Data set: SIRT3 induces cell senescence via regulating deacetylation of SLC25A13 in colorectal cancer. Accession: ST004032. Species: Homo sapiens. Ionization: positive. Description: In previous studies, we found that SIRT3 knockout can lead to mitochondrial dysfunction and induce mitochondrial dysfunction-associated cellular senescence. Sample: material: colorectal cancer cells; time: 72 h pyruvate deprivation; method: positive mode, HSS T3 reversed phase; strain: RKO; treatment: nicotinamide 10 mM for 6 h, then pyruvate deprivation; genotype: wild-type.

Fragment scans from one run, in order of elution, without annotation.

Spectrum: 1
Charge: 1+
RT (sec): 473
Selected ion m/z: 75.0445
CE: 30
57.0342 8
58.0294 1
58.0657 1
75.0445 100
END

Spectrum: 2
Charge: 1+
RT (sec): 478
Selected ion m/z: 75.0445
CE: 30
57.0342 12
58.0295 2
58.0375 1
58.0657 1
69.3617 1
75.0445 100
END

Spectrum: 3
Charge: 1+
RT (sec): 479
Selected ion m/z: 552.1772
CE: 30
137.0454 4
152.0562 100
153.0604 3
284.0977 6
END

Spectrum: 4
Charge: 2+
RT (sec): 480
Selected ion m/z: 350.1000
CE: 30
70.0657 3
76.0220 19
76.0397 7
84.0447 15
100.0216 5
116.0163 2
118.0320 55
130.0495 14
144.0108 3
146.0265 24
156.0648 2
157.0424 3
162.0213 11
170.0263 2
177.0323 2
179.0478 7
203.0477 100
204.0508 7
219.0756 2
221.0582 25
245.0580 5
275.0683 12
291.0630 2
350.1005 15
END

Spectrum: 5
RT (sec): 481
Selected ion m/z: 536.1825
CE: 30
137.0454 100
152.0562 6
269.0862 2
END

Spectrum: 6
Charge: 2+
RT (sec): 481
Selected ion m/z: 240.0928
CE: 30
58.9956 12
70.0656 40
72.0813 15
76.0220 29
76.0397 27
84.0447 86
84.0811 14
86.0966 9
86.9902 11
98.0602 18
98.0966 77
105.0005 13
129.1018 15
130.0496 41
134.0612 19
144.1014 100
157.0642 12
162.0213 25
162.5719 11
174.0577 35
179.0478 50
185.5745 46
208.5771 40
209.5580 9
217.0904 30
233.0583 20
286.1205 11
308.0904 18
END

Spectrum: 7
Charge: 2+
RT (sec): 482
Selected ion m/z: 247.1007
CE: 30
72.0813 78
73.0846 2
76.0220 4
76.0397 4
84.0447 40
86.0967 4
98.0602 3
102.0551 3
112.1120 11
118.0861 100
119.0895 4
130.0495 25
141.0691 5
156.1013 3
158.1170 19
162.0213 3
164.0716 2
169.5795 2
179.0478 5
184.0962 26
192.5824 9
201.1586 2
215.5849 9
224.0981 6
230.1014 23
231.1047 2
233.0578 3
END

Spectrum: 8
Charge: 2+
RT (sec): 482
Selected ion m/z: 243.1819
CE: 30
57.0705 16
62.0606 17
70.0656 18
72.0813 5
81.0702 10
84.0447 5
84.0811 18
85.0651 17
86.0967 13
102.0914 93
123.1166 41
129.1019 11
144.1015 5
164.6089 7
173.1223 12
180.0648 5
180.1010 6
193.1378 100
193.6394 22
202.1065 30
215.1519 11
243.1823 96
302.1947 37
303.1982 5
324.2154 7
345.2368 34
346.2408 5
424.3032 5
END

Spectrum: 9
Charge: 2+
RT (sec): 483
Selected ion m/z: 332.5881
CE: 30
70.0656 10
76.0397 28
84.0447 63
84.0811 8
86.0967 12
116.0706 6
130.0496 100
131.0531 6
147.0759 6
158.1169 15
167.5660 5
177.0322 7
184.0958 7
219.0787 8
243.0428 8
246.0842 14
252.0842 14
252.5857 5
261.1258 29
275.0866 16
283.5999 46
284.1012 14
286.1755 9
292.0893 9
293.0982 9
334.1237 20
437.1505 49
438.1537 11
END

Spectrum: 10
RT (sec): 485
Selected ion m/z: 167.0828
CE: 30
104.0576 2
120.0806 17
121.0840 100
122.0873 2
132.0521 4
END

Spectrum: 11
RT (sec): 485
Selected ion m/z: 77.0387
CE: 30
50.0156 9
51.0236 100
51.4216 7
53.0393 7
69.6908 13
69.6940 8
77.0388 30
END

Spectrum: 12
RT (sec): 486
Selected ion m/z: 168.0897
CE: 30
103.0543 2
120.0806 100
121.0840 30
122.0874 80
133.0549 5
151.0646 3
168.0906 9
END

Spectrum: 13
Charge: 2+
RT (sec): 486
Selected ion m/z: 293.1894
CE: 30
57.0705 5
62.0606 7
70.0656 4
72.0813 4
81.0702 9
84.0447 7
84.0811 5
85.0651 5
102.0914 31
116.0705 8
123.1166 34
129.1018 4
130.0495 8
143.0936 21
145.0491 10
176.0732 10
193.1378 100
193.6394 22
199.1068 7
202.1065 51
203.1102 5
243.1456 13
245.1483 5
247.1101 6
293.1895 53
302.1949 9
324.2151 7
345.2368 8
END

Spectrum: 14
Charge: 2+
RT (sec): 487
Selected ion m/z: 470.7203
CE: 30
70.0656 39
84.0448 21
86.0967 11
88.0396 27
102.0550 25
110.0712 23
155.0809 7
156.0762 71
157.0606 7
167.0809 9
172.0596 7
178.0717 11
181.0600 40
185.0913 9
199.0706 23
217.0811 100
218.0847 8
224.1019 8
242.1123 7
245.0758 60
255.1440 32
276.6593 12
311.1328 10
424.2169 9
552.3118 16
609.3333 18
696.3644 43
697.3674 15
END

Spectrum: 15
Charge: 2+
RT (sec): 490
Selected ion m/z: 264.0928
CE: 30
76.0219 24
76.0397 14
84.0447 51
86.0967 10
98.0601 9
103.0542 21
107.0493 11
120.0805 14
123.1165 7
130.0495 24
131.0486 22
146.0958 77
147.0996 6
158.0612 13
162.0215 23
179.0478 36
181.0636 9
192.1011 100
193.1050 11
209.5744 22
210.0756 7
232.0740 7
232.5770 24
233.0579 20
233.0789 7
241.0899 19
308.0896 17
334.1200 6
END

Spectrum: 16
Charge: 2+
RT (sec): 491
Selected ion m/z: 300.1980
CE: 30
57.0705 19
70.0656 34
81.0702 20
85.0651 19
86.0967 12
102.0914 32
116.0704 44
123.1166 61
136.0613 74
143.0936 83
143.5952 11
158.1168 15
159.0647 22
169.0965 11
184.1326 13
187.1069 19
193.1378 99
193.6395 20
202.1066 47
216.1222 56
229.1537 19
245.1487 19
250.1531 61
250.6548 17
300.1964 100
302.1948 17
345.2363 11
459.2676 15
END

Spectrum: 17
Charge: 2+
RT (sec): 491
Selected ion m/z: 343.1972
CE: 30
70.0656 69
72.0812 7
81.0702 14
84.0810 10
86.0967 15
116.0705 22
123.1166 55
143.0936 66
143.5950 9
145.0490 26
156.1014 7
162.0754 9
173.0914 5
184.1320 5
185.0913 11
190.1238 8
201.1225 8
202.1065 100
203.1099 9
213.0862 17
229.1537 7
243.1455 94
243.6471 26
245.1481 7
324.2154 7
343.1972 43
402.2107 13
445.2524 9
END

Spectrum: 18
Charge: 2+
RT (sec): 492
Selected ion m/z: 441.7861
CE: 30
62.0607 6
70.0656 21
72.0813 7
81.0703 14
84.0811 14
86.0967 12
102.0914 75
115.0390 4
116.0705 5
123.1166 37
129.1020 5
159.0646 7
184.1328 8
184.1684 4
202.1067 30
213.1226 6
216.1223 33
234.1767 8
284.1843 11
284.6823 9
285.1809 7
295.0924 9
334.7262 45
335.2282 15
441.7861 100
485.2839 11
585.3715 9
699.4024 10
END

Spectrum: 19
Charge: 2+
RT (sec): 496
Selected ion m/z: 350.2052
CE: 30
70.0656 9
81.0702 15
84.0811 8
99.0443 6
115.0389 7
123.1166 58
143.0936 100
143.5953 16
145.0490 19
156.1014 9
159.0647 12
162.0757 6
184.1326 9
202.1066 92
203.1102 7
216.1222 37
228.1222 5
243.1456 94
243.6472 26
245.1486 9
250.1532 73
250.6549 20
324.2157 8
350.2055 63
402.2096 7
416.2259 10
445.2532 5
459.2682 6
END

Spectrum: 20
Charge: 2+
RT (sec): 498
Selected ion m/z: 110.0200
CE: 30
55.0549 4
68.0500 4
69.0704 6
77.9991 7
82.0655 8
83.0494 4
86.5058 4
87.0044 100
87.5060 6
88.0045 38
96.0095 16
97.0097 37
98.5122 14
99.5123 7
106.0147 4
108.5175 3
113.9636 22
115.9640 10
116.9719 3
131.9739 15
133.9743 6
154.9896 2
END

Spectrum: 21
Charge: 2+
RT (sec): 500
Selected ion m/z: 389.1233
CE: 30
57.0705 5
70.0656 4
74.0062 4
76.0397 16
84.0447 59
86.0967 8
112.0392 8
130.0495 100
131.0531 6
177.0321 5
199.0704 5
213.9985 7
222.0701 6
238.0886 4
253.0339 6
270.0606 8
273.0891 7
317.0243 4
324.6021 11
325.1039 4
355.0762 17
373.0872 8
389.1266 4
399.1020 5
427.0977 4
502.1290 9
519.1561 9
573.1646 5
END

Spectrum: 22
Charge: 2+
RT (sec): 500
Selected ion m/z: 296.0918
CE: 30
76.0218 10
76.0399 16
81.0702 17
84.0447 51
120.0114 13
120.0806 60
121.0840 20
123.1168 20
130.0495 49
136.0613 24
143.0935 10
158.0261 11
164.0930 11
166.0858 16
167.0895 22
179.0480 18
195.0469 29
196.0545 100
197.0589 10
202.1062 16
228.5656 10
229.0341 13
232.0496 13
251.5680 49
252.0699 15
296.0951 10
307.0825 12
308.0901 19
END

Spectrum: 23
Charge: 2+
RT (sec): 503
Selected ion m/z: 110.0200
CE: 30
55.0548 4
66.4914 2
68.0499 4
69.0704 7
77.9990 7
82.0655 6
83.0494 3
86.5057 5
87.0043 100
87.5061 4
88.0045 36
96.0095 16
97.0097 41
98.5122 11
99.5124 8
106.0146 3
108.5175 3
113.9636 22
115.9638 11
116.9718 3
131.9739 14
133.9741 6
END

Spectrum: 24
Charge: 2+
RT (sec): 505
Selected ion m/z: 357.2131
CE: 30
81.0703 12
84.0811 7
99.0442 7
102.0914 5
114.5651 3
115.0388 10
123.1166 40
124.1199 4
140.1428 4
143.0936 56
143.5954 9
145.0490 4
156.1013 5
159.0647 23
176.0911 6
184.1326 10
202.1066 32
203.1096 3
216.1222 65
217.1255 7
245.1483 3
250.1532 100
250.6549 26
263.1611 4
324.2152 6
357.2130 39
416.2261 14
459.2679 7
END

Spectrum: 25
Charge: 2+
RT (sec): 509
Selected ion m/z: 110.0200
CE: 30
55.0549 4
67.8928 4
68.0501 3
69.0704 5
77.9991 7
78.9995 2
82.0655 5
83.0495 3
86.5058 4
87.0043 100
87.5061 5
88.0045 36
89.5068 2
96.0095 18
97.0097 36
98.5122 14
99.5124 6
106.0150 4
108.5171 2
113.9636 23
115.9639 9
116.9720 3
131.9739 15
133.9742 5
END

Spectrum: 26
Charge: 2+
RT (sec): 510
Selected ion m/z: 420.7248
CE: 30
60.0450 14
72.0813 4
74.0605 12
86.0967 100
87.1000 5
102.0551 18
110.0713 41
130.0495 8
132.1015 46
136.0613 9
213.0861 5
237.1337 5
239.1129 4
249.0981 4
266.1484 4
267.1074 11
276.6592 5
302.1642 4
323.1697 14
323.6716 6
338.1809 5
402.7142 5
431.2023 4
467.2233 13
560.2437 5
596.2650 18
597.2664 4
709.3485 7
END

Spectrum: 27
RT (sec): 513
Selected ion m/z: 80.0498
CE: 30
53.0029 72
53.0392 14
53.9981 11
54.0061 2
54.0345 1
65.0390 3
66.0469 2
67.9899 1
80.0498 100
END

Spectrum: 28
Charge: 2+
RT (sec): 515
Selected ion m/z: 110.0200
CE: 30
55.0549 4
68.0500 2
69.0704 5
77.9992 7
82.0655 4
86.5059 5
87.0043 100
87.5061 5
88.0045 36
96.0095 18
97.0097 37
98.5121 13
99.5123 7
106.0148 4
108.5176 3
113.9636 22
115.9640 10
116.9720 4
131.9738 15
133.9742 4
END

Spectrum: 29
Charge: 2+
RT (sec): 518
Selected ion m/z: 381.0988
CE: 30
67.7909 3
70.0657 4
91.0544 2
114.0371 20
116.0704 3
122.0269 5
130.0495 10
145.0601 3
160.0421 100
161.0458 6
176.0701 9
177.0322 14
217.0635 11
220.0418 7
231.0426 14
235.0198 7
295.0740 4
297.0905 2
298.0513 22
299.0538 2
335.1043 2
427.0934 3
473.1148 6
527.1251 5
END

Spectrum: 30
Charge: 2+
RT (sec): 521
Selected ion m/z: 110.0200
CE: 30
55.0549 4
68.0499 3
69.0704 6
77.9991 7
82.0654 5
86.5058 4
87.0043 100
87.5060 5
88.0045 39
96.0095 18
97.0097 39
98.5121 12
99.5123 7
106.0149 4
108.5174 3
113.9636 21
115.9639 11
116.9715 3
131.9739 15
133.9742 6
END

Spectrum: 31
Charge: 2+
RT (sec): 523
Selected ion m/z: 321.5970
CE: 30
70.0657 4
76.0220 12
91.0545 20
114.0371 28
116.0164 3
116.0703 3
120.0806 3
130.0494 4
136.0753 2
142.0317 3
160.0421 100
161.0459 7
162.0214 10
162.0377 3
176.0700 5
179.0479 16
217.0633 12
218.0586 19
220.0413 7
233.0578 15
290.0954 5
308.0897 8
318.0899 3
336.0999 21
337.1026 3
408.1208 5
END

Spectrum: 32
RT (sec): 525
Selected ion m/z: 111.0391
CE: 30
55.0549 7
68.0500 5
69.0340 3
69.0704 13
78.9992 5
83.0494 5
83.0607 3
84.0446 3
87.0043 5
88.0045 97
89.0022 25
94.0289 2
95.0125 3
97.0097 100
98.0074 24
104.0173 2
106.0148 8
107.0123 2
END

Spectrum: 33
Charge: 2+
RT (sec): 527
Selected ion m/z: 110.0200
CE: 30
55.0549 3
66.4914 2
68.0501 4
69.0704 6
77.9991 8
82.0655 6
86.5059 5
87.0043 100
87.5058 6
88.0045 36
96.0095 20
97.0097 37
98.5122 14
99.5123 5
106.0149 3
113.9636 21
115.9640 9
116.9720 3
131.9739 12
133.9743 6
154.9901 2
END

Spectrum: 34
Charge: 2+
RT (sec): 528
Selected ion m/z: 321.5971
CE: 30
70.0656 4
76.0220 11
84.0447 2
91.0545 18
114.0371 27
116.0163 3
116.0704 3
120.0806 3
130.0495 3
136.0754 2
160.0421 100
161.0459 6
162.0213 9
162.0377 3
176.0701 5
179.0478 16
202.0521 2
217.0633 11
218.0585 18
220.0412 6
233.0577 14
245.0582 2
290.0954 5
308.0896 9
318.0896 3
336.0998 21
337.1027 4
408.1206 4
END

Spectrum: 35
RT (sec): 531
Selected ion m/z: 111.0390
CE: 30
55.0549 7
68.0500 5
69.0341 3
69.0704 14
70.9422 2
78.9991 5
83.0495 3
84.0446 2
84.0811 2
87.0044 6
88.0045 99
89.0022 25
97.0097 100
98.0073 27
106.0149 10
107.0122 3
END

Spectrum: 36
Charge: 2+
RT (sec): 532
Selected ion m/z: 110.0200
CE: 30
55.0549 2
67.8521 3
68.0501 2
69.0703 5
77.9991 7
82.0655 4
86.5059 4
87.0043 100
87.5059 4
88.0045 35
96.0095 16
97.0097 34
98.5122 14
99.5124 7
106.0149 3
108.5174 2
113.9636 22
115.9640 9
116.9719 3
131.9739 15
133.9742 5
END

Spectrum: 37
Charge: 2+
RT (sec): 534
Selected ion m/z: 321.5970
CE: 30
69.4453 2
70.0656 4
76.0221 11
84.0447 3
91.0545 19
114.0371 27
116.0162 3
116.0705 4
123.1165 4
130.0495 4
143.0936 3
160.0421 100
161.0459 6
162.0215 9
162.0373 3
176.0704 4
179.0476 17
217.0632 12
218.0585 18
220.0426 6
233.0572 11
290.0948 5
308.0898 9
336.0999 22
337.1041 5
408.1213 4
END

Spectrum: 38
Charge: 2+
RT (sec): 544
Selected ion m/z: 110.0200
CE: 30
55.0549 3
66.4912 3
68.0500 3
69.0704 5
77.9991 7
82.0655 5
86.5058 7
87.0043 100
87.5058 5
88.0045 37
89.5069 2
96.0095 18
97.0097 38
98.5121 14
99.5124 8
106.0149 4
108.5174 2
113.9636 23
115.9639 10
116.9718 4
131.9739 17
133.9742 6
154.9899 2
END

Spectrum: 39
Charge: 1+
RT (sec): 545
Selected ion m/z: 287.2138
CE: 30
61.0113 5
67.0549 2
78.0376 3
81.0703 4
86.0967 6
95.0857 4
109.1012 3
198.1847 2
210.1845 100
211.1878 11
225.1302 3
227.2109 5
270.1875 33
271.1904 4
287.2132 89
END

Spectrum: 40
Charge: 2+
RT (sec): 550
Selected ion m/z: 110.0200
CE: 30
55.0548 3
69.0704 4
77.9991 8
82.0655 4
86.5059 6
87.0043 100
87.5059 5
88.0045 35
96.0094 15
97.0097 39
98.5122 12
99.5124 7
106.0149 5
113.9636 21
115.9639 11
116.9719 3
131.9738 13
133.9741 6
END

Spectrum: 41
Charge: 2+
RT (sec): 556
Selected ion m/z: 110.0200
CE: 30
55.0550 2
68.0500 2
69.0704 5
77.9991 7
82.0656 3
86.5059 4
87.0043 100
87.5058 6
88.0045 43
89.5070 2
96.0095 17
97.0097 43
98.5121 14
99.5123 9
106.0150 3
108.5177 3
113.9636 24
115.9640 11
116.9719 4
131.9739 15
133.9742 7
END

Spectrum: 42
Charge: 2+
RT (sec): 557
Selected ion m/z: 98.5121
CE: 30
53.0393 3
55.0185 2
55.0549 13
56.9654 4
57.0342 6
70.0656 8
71.0497 4
79.0546 23
81.0703 100
87.0045 5
88.0047 2
100.0759 5
113.9638 2
116.9942 3
END

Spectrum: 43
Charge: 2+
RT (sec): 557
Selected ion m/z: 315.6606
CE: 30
76.0220 39
76.0399 7
81.0701 6
84.0447 23
130.0496 28
133.0644 31
136.0751 6
142.0315 6
144.0106 6
162.0213 30
162.1195 100
162.6214 17
179.0478 49
233.0579 16
242.1348 7
246.1853 9
260.2003 6
264.1946 35
280.2625 6
288.1945 43
289.2005 7
289.6291 6
298.1421 14
298.6444 6
306.2045 24
308.0895 25
323.2321 23
448.2234 8
END

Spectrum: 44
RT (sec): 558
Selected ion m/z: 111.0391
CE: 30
55.0549 6
68.0500 3
69.0340 3
69.0704 9
78.9993 5
83.0495 3
83.0607 2
87.0043 5
88.0045 100
89.0022 26
95.0124 2
97.0097 95
98.0073 26
106.0149 8
107.0125 3
END

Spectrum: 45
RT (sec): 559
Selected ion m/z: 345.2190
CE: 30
56.0501 44
76.0219 2
81.0703 3
87.0265 3
90.0374 7
95.0858 3
100.0394 3
113.0419 3
136.0423 3
162.0215 2
175.1470 2
179.0479 2
191.1223 3
210.1844 82
211.1877 9
227.1452 2
228.1945 2
248.1997 3
265.1607 8
265.2257 4
282.1873 16
283.1711 2
300.1972 10
310.1818 5
327.2080 5
328.1918 17
329.1961 3
345.2190 100
END

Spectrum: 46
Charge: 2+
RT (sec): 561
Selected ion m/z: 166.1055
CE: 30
55.0549 4
58.9956 27
67.0547 5
69.0704 5
76.0220 6
81.0703 8
83.0859 7
84.9600 9
86.9902 27
87.0265 4
93.0700 4
95.0857 8
97.1013 5
104.5885 18
105.0005 16
107.0855 4
109.1011 5
114.1094 100
114.6112 12
120.0806 90
120.1090 5
121.0839 5
121.5820 8
126.1092 4
134.5898 12
142.9664 15
143.1029 21
210.1844 29
END

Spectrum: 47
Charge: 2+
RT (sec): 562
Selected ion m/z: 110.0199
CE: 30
68.0499 2
69.0704 4
77.9991 7
82.0656 3
86.5058 4
87.0043 100
87.5058 6
88.0045 42
89.5072 2
96.0095 18
97.0097 38
98.5122 14
99.5123 9
106.0149 4
108.5175 2
113.9636 22
115.9639 11
116.9718 4
131.9738 14
133.9742 6
END

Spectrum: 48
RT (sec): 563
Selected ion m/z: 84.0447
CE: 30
53.0029 5
56.0501 23
67.0547 2
69.9546 2
84.0447 100
END

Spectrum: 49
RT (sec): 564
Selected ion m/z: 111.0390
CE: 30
55.0549 5
68.0500 4
69.0704 10
78.9992 5
87.0044 5
88.0045 100
89.0022 26
95.0125 2
97.0097 94
98.0074 25
106.0148 8
END

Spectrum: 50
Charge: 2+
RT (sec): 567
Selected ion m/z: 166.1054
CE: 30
55.0549 2
58.9956 14
67.0548 3
69.0704 3
76.0219 3
81.0702 5
83.0859 4
84.9601 10
86.9902 15
93.0700 3
95.0858 5
104.5885 10
105.0006 8
107.0856 3
108.0444 3
114.1095 54
114.6112 8
120.0806 100
121.0839 5
121.1012 3
121.5822 3
125.9639 3
131.0487 3
134.5899 7
138.0549 3
142.9665 16
143.1029 10
210.1845 16
END

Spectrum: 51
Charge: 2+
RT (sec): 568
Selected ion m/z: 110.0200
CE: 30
55.0549 2
66.4913 2
67.8294 4
68.0499 2
69.0704 4
77.9992 10
78.9991 3
82.0655 3
86.5059 7
87.0043 100
87.5060 5
88.0045 49
96.0095 18
97.0097 47
98.5122 17
99.5123 11
106.0150 5
108.5176 3
113.9635 22
115.9639 12
116.9717 4
131.9738 14
133.9742 7
END
